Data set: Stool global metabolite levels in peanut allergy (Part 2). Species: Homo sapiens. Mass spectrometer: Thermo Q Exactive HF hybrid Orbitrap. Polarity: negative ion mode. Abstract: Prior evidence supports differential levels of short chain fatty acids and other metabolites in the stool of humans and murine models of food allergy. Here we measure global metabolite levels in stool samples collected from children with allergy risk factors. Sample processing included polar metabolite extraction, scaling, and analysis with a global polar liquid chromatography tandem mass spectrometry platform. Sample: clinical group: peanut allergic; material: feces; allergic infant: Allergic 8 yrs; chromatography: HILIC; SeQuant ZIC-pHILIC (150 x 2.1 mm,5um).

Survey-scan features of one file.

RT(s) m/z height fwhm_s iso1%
665 262.039 1.3e5 35 -
665 146.056 5.5e4 12 -
665 344.083 4.6e4 51 -
665 93.018 3.6e4 29 -
666 207.033 1.1e5 33 -
666 229.083 8.8e4 21 -
666 89.008 4.7e4 24 -
666 119.034 4.4e4 5 -
666 277.056 3.4e4 18 -
667 101.023 1.6e5 16 -
667 284.027 6.0e4 14 -
667 149.060 3.5e4 36 -
667 98.966 3.4e4 28 -
669 74.993 1.6e5 18 -
670 269.088 5.9e4 38 -
670 164.981 4.6e4 6 -
670 167.034 3.8e4 19 -
670 122.024 3.7e4 10 -
671 176.056 1.1e5 21 -
671 91.039 6.2e4 23 -
671 119.034 6.1e4 8 -
671 171.029 4.8e4 33 -
671 89.042 4.4e4 11 -
671 156.066 4.2e4 21 -
671 306.139 3.8e4 15 -
672 92.046 1.1e5 13 -
672 286.056 5.7e4 17 -
672 404.104 4.3e4 39 -
672 242.013 4.2e4 23 -
672 228.051 3.3e4 18 -
674 113.023 1.3e5 14 -
674 203.056 9.1e4 65 -
674 269.114 6.3e4 18 20
674 96.976 4.0e4 24 -
674 211.024 3.3e4 17 -
675 101.023 1.7e5 23 -
675 143.107 1.5e5 217 -
675 415.172 1.3e5 23 20
675 71.013 9.1e4 47 -
675 115.039 7.6e4 13 -
675 159.029 5.6e4 31 -
675 264.109 5.6e4 31 -
675 484.167 4.9e4 34 -
675 314.088 4.8e4 15 -
675 323.061 4.4e4 18 -
675 227.056 4.4e4 44 -
675 151.039 3.9e4 18 -
676 74.993 1.4e5 8 -
676 257.125 6.7e4 16 -
676 119.034 6.4e4 10 -
676 170.045 5.9e4 6 -
676 221.077 5.7e4 33 -
676 247.064 4.9e4 15 -
676 467.140 4.7e4 26 -
676 105.935 4.2e4 13 -
676 300.120 3.3e4 25 -
677 188.102 1.4e5 8 -
677 227.114 9.8e4 18 -
677 242.078 5.1e4 18 -
677 269.066 3.9e4 24 -
679 215.114 1.5e5 16 10
679 111.019 6.8e4 26 -
679 129.055 6.8e4 34 -
679 89.038 5.4e4 11 -
679 157.050 4.8e4 19 -
679 237.124 4.0e4 34 -
680 230.067 1.6e5 26 11
680 92.021 5.3e4 52 -
680 248.023 4.9e4 22 -
680 103.998 3.9e4 20 -
681 213.040 1.7e5 14 12
681 124.006 3.8e4 13 -
683 233.103 6.6e4 21 -
683 243.018 6.4e4 35 -
683 190.017 5.2e4 19 -
683 122.024 4.2e4 14 -
683 342.112 4.0e4 38 21
683 117.055 3.5e4 26 -
684 170.045 1.1e5 13 -
684 93.523 9.7e4 12 -
684 210.038 8.2e4 10 -
684 115.039 8.0e4 20 -
684 311.098 7.5e4 110 -
684 288.120 7.4e4 26 -
684 80.011 7.1e4 170 -
684 235.170 5.6e4 52 -
684 166.957 5.6e4 48 -
684 189.053 5.0e4 13 -
684 169.050 5.0e4 14 -
684 530.172 4.5e4 13 -
684 93.018 4.2e4 15 -
684 226.035 4.1e4 18 -
684 512.162 3.9e4 16 -
684 309.083 3.8e4 64 -
684 122.967 3.8e4 15 -
684 183.029 3.8e4 16 -
684 288.072 3.7e4 29 -
684 72.020 3.6e4 8 -
684 426.161 3.3e4 37 -
684 117.018 3.3e4 17 -
685 173.045 2.0e5 16 -
685 219.050 1.9e5 25 -
685 180.030 1.7e5 14 -
685 377.120 7.7e4 12 9
685 204.051 7.6e4 22 -
685 102.055 7.1e4 18 -
685 171.138 7.1e4 75 -
685 89.038 5.6e4 6 -
685 123.901 5.6e4 30 -
685 124.007 4.8e4 10 -
685 275.125 4.6e4 17 -
685 186.052 4.3e4 19 -
685 188.670 3.9e4 14 -
685 267.098 3.8e4 13 -
685 105.935 3.8e4 6 -
685 119.034 3.8e4 15 -
685 187.445 3.8e4 16 -
685 433.182 3.5e4 25 -
685 126.055 3.5e4 17 -
685 107.521 3.3e4 9 -
686 219.008 2.0e5 17 9
686 121.028 1.4e5 28 -
686 204.087 6.4e4 16 -
686 89.008 4.2e4 14 -
686 301.079 3.9e4 43 -
688 118.050 8.6e4 22 -
688 222.077 3.8e4 14 -
688 316.115 3.4e4 16 -
689 96.969 1.9e5 69 -
689 188.101 1.3e5 8 -
689 209.045 6.9e4 14 -
689 132.029 5.1e4 13 -
689 156.066 4.2e4 28 -
689 164.071 4.0e4 13 -
689 163.073 3.5e4 12 -
689 231.098 3.4e4 13 -
689 140.965 3.3e4 25 -
690 210.041 1.5e5 20 -
690 123.901 5.9e4 19 -
690 103.998 4.2e4 23 -
690 233.154 4.1e4 52 -
692 94.997 6.7e4 11 -
692 357.104 4.5e4 38 -
692 122.967 4.1e4 11 -
693 223.108 1.1e5 15 16
693 96.976 6.5e4 23 -
693 172.957 6.4e4 11 -
693 287.150 4.0e4 12 -
693 178.071 3.8e4 19 -
694 255.051 6.5e4 19 -
694 155.071 3.5e4 17 -
696 174.985 7.0e4 120 -
696 76.969 7.0e4 22 -
696 199.170 3.8e4 53 -
696 143.070 3.5e4 13 -
697 201.040 8.7e4 23 -
697 383.043 6.7e4 16 -
697 132.037 6.6e4 6 -
697 74.990 5.0e4 31 -
697 232.046 4.0e4 17 -
699 95.979 1.2e5 53 -
699 175.024 9.8e4 22 -
699 321.130 8.0e4 10 -
699 189.040 6.5e4 33 -
699 228.051 5.0e4 16 -
699 270.062 4.7e4 12 -
699 242.067 4.5e4 12 -
699 452.141 4.4e4 18 -
699 256.093 4.2e4 17 -
699 329.088 4.1e4 10 -
699 191.019 3.9e4 12 -
699 111.987 3.6e4 9 -
700 218.066 1.8e5 51 13
700 303.072 1.8e5 20 24
700 173.056 1.7e5 15 -
700 289.072 7.2e4 18 -
700 320.010 5.2e4 6 -
700 149.060 4.7e4 19 -
700 103.039 4.7e4 12 -
700 304.104 4.4e4 37 -
700 98.966 4.4e4 31 -
700 279.072 4.0e4 13 -
700 307.067 3.9e4 6 -
700 385.040 3.7e4 20 -
702 249.061 1.9e5 22 -
702 234.062 1.4e5 14 -
702 280.020 1.4e5 15 -
702 243.051 1.3e5 17 -
702 124.039 1.0e5 12 -
702 115.075 8.4e4 13 -
702 260.077 8.0e4 16 -
702 174.985 7.5e4 42 -
702 87.008 5.9e4 34 -
702 278.034 5.7e4 12 -
702 276.072 5.6e4 15 -
702 96.975 5.6e4 21 -
702 177.082 5.4e4 12 -
702 196.061 5.2e4 9 -
702 321.082 4.9e4 18 -
702 145.050 4.7e4 13 -
